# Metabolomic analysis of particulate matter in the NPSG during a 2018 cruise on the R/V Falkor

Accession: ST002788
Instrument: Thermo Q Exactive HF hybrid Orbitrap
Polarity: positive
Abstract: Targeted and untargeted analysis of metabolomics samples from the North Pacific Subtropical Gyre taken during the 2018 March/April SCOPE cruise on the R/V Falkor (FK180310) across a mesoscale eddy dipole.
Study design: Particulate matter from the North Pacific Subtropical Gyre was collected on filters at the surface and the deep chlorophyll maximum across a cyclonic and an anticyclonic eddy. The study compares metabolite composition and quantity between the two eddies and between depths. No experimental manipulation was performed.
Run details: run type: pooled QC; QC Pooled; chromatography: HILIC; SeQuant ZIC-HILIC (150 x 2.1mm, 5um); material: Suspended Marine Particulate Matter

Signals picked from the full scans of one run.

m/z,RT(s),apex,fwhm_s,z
296.918,58,2.6e5,35,-
367.094,58,2.6e5,99,-
168.946,59,1.5e6,38,-
274.910,59,8.0e5,38,-
340.882,59,3.0e5,37,-
276.181,64,2.9e5,386,-
346.223,64,2.7e5,237,-
320.207,75,4.1e5,428,-
362.217,75,3.9e5,426,-
304.176,93,4.2e5,76,-
348.202,93,3.5e5,43,1
214.090,98,4.6e5,38,-
113.060,99,5.2e5,56,-
172.133,106,2.6e5,28,-
388.254,108,3.8e5,7,-
226.180,109,4.4e5,8,1
184.170,109,3.7e5,31,-
244.191,109,3.2e5,8,-
344.228,110,6.0e5,7,1
300.202,113,5.8e5,7,1
283.175,113,3.0e5,7,-
100.076,115,1.2e6,486,-
239.149,116,7.4e5,7,1
188.958,116,3.9e5,7,-
190.957,116,3.2e5,7,-
256.176,116,3.1e5,6,-
262.165,120,3.5e5,473,-
195.123,122,1.3e6,5,1
114.092,122,5.1e5,230,-
227.128,122,4.5e5,478,1
324.202,122,2.6e5,418,-
138.091,123,7.6e6,123,1
210.160,123,2.6e5,5,-
202.180,124,6.1e5,26,1
183.102,124,5.6e5,477,1
239.139,124,4.6e5,11,-
125.071,124,2.8e5,465,-
153.055,124,3.0e5,8,-
212.128,125,2.8e5,28,-
124.087,126,7.9e5,507,-
152.071,127,2.2e6,13,1
124.076,128,5.2e5,156,-
112.076,128,3.5e5,482,-
151.097,129,6.5e5,23,-
168.123,129,2.8e5,24,-
124.041,136,7.9e5,58,-
122.007,136,7.6e5,258,1
182.118,137,4.8e5,30,-
130.086,137,4.3e5,453,-
123.056,147,3.2e5,26,-
239.176,159,4.2e5,35,-
355.935,178,6.2e5,313,-
87.092,178,2.9e5,6,-
353.936,180,1.4e6,257,-
233.915,180,7.7e5,28,-
235.913,180,6.9e5,36,-
144.982,181,4.6e6,430,1
121.040,182,5.3e5,20,-
139.050,186,3.3e5,21,-
153.074,187,1.3e6,18,1
171.084,190,1.4e6,16,-
150.113,191,4.4e5,22,-
124.039,192,4.1e5,20,-
268.104,210,8.1e5,20,1
128.954,217,1.0e7,4,-
87.092,217,2.9e6,4,-
123.081,217,2.4e6,488,-
168.946,217,1.0e6,4,-
234.918,217,9.8e5,4,-
101.071,217,8.4e5,4,-
111.092,217,7.4e5,4,-
98.072,217,6.4e5,4,-
121.101,217,5.0e5,481,-
274.911,217,4.1e5,4,-
140.082,217,3.8e5,4,-
103.087,217,3.6e5,7,-
126.066,217,2.9e5,11,-
127.087,217,2.8e5,5,-
181.170,217,2.7e5,484,-
329.157,217,2.6e5,262,-
138.056,228,2.0e7,16,1
137.059,228,3.4e5,16,-
388.037,228,3.3e5,15,-
136.062,229,2.9e6,15,1
87.092,240,1.0e6,4,-
128.954,250,6.5e6,4,-
87.092,250,1.1e6,4,-
234.918,250,7.6e5,4,-
274.910,250,3.9e5,4,-
139.058,258,1.0e6,17,-
154.053,262,3.5e5,14,-
92.037,268,7.3e5,512,-
137.096,270,5.3e5,483,-
165.091,270,2.9e5,472,-
116.107,274,3.2e5,469,-
95.086,275,6.4e5,488,-
139.075,276,5.5e5,494,-
155.107,276,3.1e5,479,-
211.133,282,4.3e5,484,-
153.091,282,3.8e5,485,-
167.107,282,2.6e5,476,-
97.065,283,1.2e6,488,1
181.122,283,2.8e5,493,-
137.046,289,7.7e5,19,-
112.051,289,6.0e5,18,-
144.102,300,2.2e6,18,-
132.102,304,3.7e6,22,1
195.138,304,2.5e5,484,-
76.076,310,5.0e7,21,1
77.080,310,1.7e6,21,1
151.144,310,1.6e6,14,1
401.125,310,1.4e6,15,1
130.159,311,5.8e5,25,1
157.097,311,5.3e5,22,-
326.056,311,3.2e5,25,-
162.113,315,3.9e5,28,-
112.051,322,8.5e5,17,-
90.092,323,9.0e5,17,-
127.073,323,8.0e5,18,-
117.049,324,4.4e6,16,1
139.030,325,2.8e5,16,-
182.067,327,3.5e5,19,-
179.107,329,3.1e5,481,-
171.102,329,3.0e5,497,-
125.096,329,2.7e5,483,-
181.012,330,2.3e7,20,1
179.005,330,1.0e6,18,-
180.008,330,4.4e5,19,-
276.144,330,2.5e5,378,-
204.123,335,3.9e5,38,-
292.176,336,3.0e5,461,-
378.213,336,3.0e5,426,-
334.186,339,5.0e5,475,-
322.186,339,3.0e5,445,-
118.087,343,1.4e8,20,1
124.100,343,1.5e7,20,-
119.084,343,5.5e5,20,-
141.066,343,5.4e5,21,-
123.097,344,3.9e5,19,-
336.202,348,5.2e5,448,-
318.191,348,4.5e5,469,-
380.228,348,3.6e5,428,-
278.160,348,3.5e5,475,-
248.149,348,3.3e5,476,-
392.228,348,2.5e5,428,-
290.160,352,3.7e5,472,-
141.091,353,3.0e5,479,-
153.077,357,4.7e5,23,-
115.076,368,5.4e5,477,-
111.081,369,9.0e5,493,-
127.076,369,2.6e5,128,-
160.097,371,9.3e5,21,-
125.060,376,2.7e5,485,-
109.065,377,5.0e5,481,-
138.055,379,8.0e6,20,1
118.065,379,8.6e5,496,-
152.071,380,1.4e6,340,-
312.041,380,1.0e6,316,-
175.108,389,3.3e5,23,-
185.092,393,3.7e5,20,-
169.086,397,8.6e5,476,-
209.085,397,3.1e5,17,-
170.118,398,5.8e5,45,1
139.050,398,3.1e5,32,-
153.055,402,2.7e5,96,-
152.057,403,9.4e6,17,1
162.113,403,5.0e6,17,1
155.054,403,3.2e6,17,1
174.039,403,1.7e6,17,1
177.036,403,5.8e5,16,-
148.097,408,2.0e6,16,1
166.065,408,1.4e6,50,-
104.071,408,1.0e6,141,-
236.149,408,7.9e5,17,-
146.118,408,3.5e5,16,-
171.113,409,1.0e6,490,-
168.066,409,7.1e5,302,-
173.092,414,5.4e5,16,-
121.032,415,7.8e6,15,1
165.058,415,1.7e6,16,-
180.102,415,9.1e5,19,1
160.097,415,2.6e6,18,1
147.048,415,9.5e5,16,1
62.061,422,4.9e6,376,-
122.081,422,9.9e5,15,-
126.137,425,3.9e5,19,-
160.133,430,4.3e5,15,-
155.082,435,5.6e6,16,1
116.071,446,1.9e6,15,-
128.954,446,1.4e6,4,-
87.092,446,9.3e5,4,-
62.982,446,4.8e5,4,-
124.898,446,3.4e5,4,-
126.895,446,3.3e5,4,-
70.066,448,2.6e5,19,-
123.115,450,1.9e6,14,1
227.981,450,1.3e6,30,1
122.109,450,4.5e5,15,-
225.983,451,1.2e6,30,-
186.954,451,2.9e5,29,-
143.082,453,1.0e6,34,1
184.956,453,2.7e5,28,-
94.546,454,2.9e5,111,-
165.071,458,3.5e5,119,-
125.038,459,2.0e6,117,-
139.018,459,2.0e6,116,-
124.041,459,1.7e6,115,1
166.065,459,1.7e6,81,-
124.044,459,5.9e5,102,-
141.051,460,2.2e6,114,1
97.992,460,9.1e5,112,-
106.087,460,3.0e5,25,-
82.014,461,5.3e5,109,-
123.041,463,1.4e7,118,-
164.067,463,1.1e7,122,-
144.102,463,1.7e6,15,1
181.031,463,8.8e5,81,-
180.045,463,3.9e5,120,-
165.067,466,1.2e6,115,-
166.046,466,5.2e5,102,1
166.086,474,4.2e5,17,-
292.014,474,3.5e5,366,-
132.102,475,1.7e7,15,1
250.988,475,9.4e6,363,1
265.004,475,8.7e5,390,-
268.015,475,7.1e5,374,-
61.040,476,6.6e5,320,-
160.097,478,7.5e5,18,1
94.546,488,2.9e5,16,-
135.047,490,5.1e7,15,1
162.113,490,2.5e6,21,1
136.047,490,3.7e5,16,-
63.027,492,2.6e5,15,-
137.043,494,2.5e6,15,1
193.090,494,5.5e5,12,1
179.074,495,1.5e6,17,1
146.118,498,2.0e6,17,1
129.066,499,2.5e6,14,1
94.546,501,2.9e5,14,-
94.546,508,2.8e5,15,-
212.095,511,2.0e6,209,-
236.149,511,1.1e6,21,-
101.108,521,2.7e5,12,-
94.546,523,2.9e5,20,-
148.106,530,1.1e6,23,1
135.048,531,1.3e6,4,-
80.949,531,4.8e5,6,-
718.022,531,4.5e5,6,-
87.092,531,4.3e5,4,-
716.025,531,3.3e5,20,-
720.019,531,3.3e5,10,-
176.128,537,6.5e5,15,1
556.054,538,4.8e5,33,-
660.064,538,4.1e5,36,-
662.061,538,3.2e5,38,-
417.555,538,2.7e5,26,-
875.072,539,3.2e5,21,-
74.097,541,9.6e6,8,1
551.062,541,1.0e6,33,-
164.960,541,3.6e5,70,-
553.059,542,1.5e6,31,-
177.044,542,1.4e6,48,-
554.057,542,1.2e6,32,-
716.062,542,1.0e6,36,-
555.056,542,7.5e5,30,-
710.071,542,7.0e5,37,-
550.063,542,6.8e5,30,-
605.063,542,5.3e5,28,-
503.051,542,4.8e5,33,-
389.056,542,3.6e5,45,-
873.075,542,3.4e5,23,-
336.053,542,1.4e6,49,-
721.055,542,8.2e5,46,1
442.060,542,6.1e5,39,-
607.060,542,5.4e5,26,1
283.050,542,4.8e5,42,-
181.038,542,4.7e5,48,-
339.048,542,4.0e5,39,-
418.554,542,3.2e5,22,-
872.077,542,3.0e5,23,-
707.076,543,1.3e6,44,1
393.050,543,7.9e5,44,-
391.053,543,7.7e5,49,-
450.048,543,4.7e5,36,-
874.074,543,3.9e5,23,-
713.067,544,1.3e7,44,1
711.070,544,1.1e7,44,1
717.061,544,5.8e6,45,1
709.073,544,5.4e6,44,-
446.054,544,2.0e6,39,1
444.057,544,1.6e6,40,1
552.060,544,1.5e6,35,-
179.041,544,1.4e6,49,-
499.057,544,1.3e6,33,-
501.054,544,9.7e5,33,-
497.060,544,9.7e5,33,-
285.047,544,7.7e5,45,-
287.044,544,5.3e5,41,-
395.048,544,4.2e5,46,-
658.067,544,4.0e5,32,-
495.063,544,3.6e5,33,-
606.062,544,3.3e5,23,-
419.552,544,3.1e5,29,-
338.050,545,2.9e6,51,-
340.047,545,2.4e6,51,-
342.044,545,9.8e5,50,-
94.546,545,3.0e5,18,-
420.551,545,2.6e5,29,-
170.994,546,5.2e5,73,-
196.007,547,2.7e6,74,-
100.076,547,5.3e5,644,1
207.984,547,5.3e5,73,1
116.119,548,4.7e5,11,-
205.986,548,4.6e5,73,-
183.984,549,2.6e5,68,-
252.144,553,3.4e6,14,1
198.004,553,7.0e5,74,-
94.546,553,3.6e5,17,-
104.107,554,1.1e7,6,1
186.160,555,2.5e5,11,-
152.983,558,1.2e6,74,1
166.957,558,4.4e5,70,-
195.010,558,4.0e5,73,-
180.077,560,3.4e5,14,-
291.926,561,3.4e5,55,1
115.958,561,2.8e5,50,-
245.113,562,1.5e6,15,1
117.055,562,4.3e5,13,-
172.991,562,3.8e5,71,1
179.074,563,4.5e6,13,-
194.010,563,3.4e6,76,-
154.980,563,9.8e5,75,-
209.987,563,4.5e5,72,-
211.984,563,2.9e5,77,-
198.011,564,1.9e6,75,-
156.984,564,1.3e6,73,-
158.981,564,4.5e5,69,-
287.932,564,4.1e5,31,1
200.008,564,6.4e5,75,-
127.087,567,2.7e5,25,-
132.077,568,2.0e6,17,1
289.930,568,6.2e5,55,-
269.106,569,3.9e5,13,-
94.546,569,3.3e5,28,-
186.028,569,2.8e5,22,-
182.033,570,5.8e6,26,1
159.017,570,5.4e5,25,1
115.087,570,4.9e5,55,-
257.990,570,3.0e5,11,1
103.087,570,2.5e5,28,-
141.006,571,1.8e6,19,1
198.997,572,5.6e5,7,1
193.053,573,2.0e6,17,1
176.092,573,4.8e5,26,-
93.074,573,4.6e5,16,-
240.023,573,4.3e5,21,1
214.975,573,3.0e5,6,-
258.110,574,8.8e5,11,1
90.056,574,3.3e5,16,-
239.022,576,5.6e5,210,-
157.074,576,5.2e5,21,-
82.014,577,1.2e6,215,-
225.021,582,6.8e5,211,-
269.011,582,3.3e5,211,-
126.022,582,3.0e5,22,-
123.041,583,2.9e7,215,1
164.067,583,2.4e7,215,-
124.041,583,3.6e6,215,-
181.031,583,3.5e6,211,-
166.065,583,3.4e6,215,-
165.067,583,2.5e6,215,1
183.029,583,9.8e5,211,-
199.042,583,7.6e5,211,-
165.051,585,2.6e5,215,-
209.048,589,8.4e5,14,1
313.001,589,5.2e5,212,-
94.546,590,3.1e5,23,-
147.076,593,2.8e6,16,1
130.050,593,1.8e6,15,1
296.046,593,7.7e5,169,-
109.065,593,3.6e5,524,-
353.936,594,1.0e6,118,-
111.081,594,6.3e5,574,-
84.045,594,4.0e5,16,-
211.133,595,2.6e5,466,-
118.087,596,2.5e6,694,1
123.081,596,1.5e6,580,-
97.065,596,7.6e5,577,1
128.954,596,6.4e5,5,-
171.113,596,6.1e5,175,-
111.092,596,4.1e5,4,-
112.076,596,3.3e5,148,-
95.086,598,4.7e5,538,-
168.066,598,4.1e5,288,-
137.096,598,3.4e5,526,-
115.076,598,3.3e5,567,-
99.045,598,2.7e5,541,-
122.007,599,9.5e5,208,1
87.092,599,6.2e5,4,-
64.017,599,4.2e5,30,-
